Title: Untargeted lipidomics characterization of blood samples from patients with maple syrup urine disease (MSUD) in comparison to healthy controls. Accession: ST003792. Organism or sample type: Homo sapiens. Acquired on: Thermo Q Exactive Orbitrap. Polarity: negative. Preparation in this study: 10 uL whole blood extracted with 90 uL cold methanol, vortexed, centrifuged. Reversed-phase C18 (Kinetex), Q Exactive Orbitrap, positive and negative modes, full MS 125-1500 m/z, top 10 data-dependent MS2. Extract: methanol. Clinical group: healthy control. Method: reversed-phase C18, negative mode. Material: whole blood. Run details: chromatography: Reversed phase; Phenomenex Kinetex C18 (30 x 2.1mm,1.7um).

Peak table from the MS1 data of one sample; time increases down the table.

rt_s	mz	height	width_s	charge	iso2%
130	1045.648	5.0e4	3	-	-
130	514.244	4.9e4	7	-	-
130	1078.581	4.7e4	5	-	-
130	538.287	3.8e4	6	2	-
130	165.018	3.2e4	27	-	-
130	930.498	2.6e4	10	-	-
130	217.108	2.6e4	23	-	-
130	383.317	2.6e4	4	-	-
130	153.091	2.3e4	35	-	-
130	271.119	2.2e4	19	-	-
130	243.087	2.0e4	12	-	-
130	147.029	1.7e4	17	-	-
131	473.282	2.7e5	3	1	-
131	608.320	2.0e5	4	1	-
131	905.564	1.6e5	2	-	-
131	460.283	1.2e5	3	-	-
131	652.383	9.0e4	4	1	-
131	697.358	7.5e4	5	1	-
131	325.275	5.9e4	5	-	-
131	183.102	4.1e4	47	-	-
131	1279.997	4.0e4	3	-	-
131	706.393	2.2e4	10	-	-
131	159.102	2.1e4	109	-	-
131	315.145	1.5e4	8	-	-
131	167.070	1.4e4	37	-	-
131	534.282	1.9e5	5	-	-
131	393.301	1.5e5	3	-	-
131	973.626	1.2e5	4	-	-
131	335.220	1.1e5	3	-	-
131	489.278	1.1e5	3	-	-
131	345.243	7.0e4	3	-	-
131	656.022	5.7e4	3	-	-
131	594.294	5.5e4	12	-	-
131	583.513	4.7e4	3	-	-
131	668.379	4.7e4	3	-	-
131	568.326	4.5e4	4	-	-
131	390.269	4.4e4	3	-	-
131	159.029	3.6e4	126	-	-
131	257.139	2.0e4	19	-	-
131	212.129	1.8e4	15	-	-
